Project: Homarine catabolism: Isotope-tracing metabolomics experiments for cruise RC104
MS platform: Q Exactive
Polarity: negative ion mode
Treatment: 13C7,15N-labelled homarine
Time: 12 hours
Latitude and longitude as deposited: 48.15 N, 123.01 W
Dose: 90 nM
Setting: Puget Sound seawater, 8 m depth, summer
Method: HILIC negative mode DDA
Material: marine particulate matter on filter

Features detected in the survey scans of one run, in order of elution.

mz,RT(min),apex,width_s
135.038,20.80,1.8e4,8
181.958,20.80,1.5e4,13
160.948,20.80,1.4e4,16
172.969,20.82,5.5e4,198
212.131,20.82,3.9e4,63
151.070,20.82,1.5e4,34
335.851,20.85,1.9e4,6
334.880,20.85,1.4e4,34
212.018,20.87,3.9e4,32
224.907,20.87,2.2e4,33
169.051,20.87,1.6e4,9
157.011,20.89,1.8e4,9
202.918,20.89,1.5e4,7
88.003,20.89,1.4e4,18
76.003,20.91,4.2e4,12
154.959,20.91,3.9e4,20
235.904,20.91,3.0e4,16
71.013,20.91,1.7e4,8
174.940,20.91,1.5e4,27
102.018,20.91,1.4e4,7
160.953,20.91,1.3e4,21
284.267,20.94,2.0e4,14
247.912,20.96,1.8e4,38
61.004,20.96,1.5e4,17
98.948,20.96,1.4e4,37
252.892,20.98,5.3e4,8
61.016,20.98,3.4e4,5
61.998,20.98,3.0e4,30
148.062,20.98,1.8e4,35
227.915,20.98,1.6e4,14
254.919,20.98,1.5e4,25
238.948,20.98,1.4e4,21
112.998,20.98,1.4e4,31
185.046,21.00,2.2e4,26
190.061,21.00,2.1e4,21
147.019,21.00,1.9e4,16
211.073,21.00,1.9e4,9
192.077,21.00,1.6e4,58
152.082,21.00,1.4e4,26
199.073,21.00,1.4e4,9
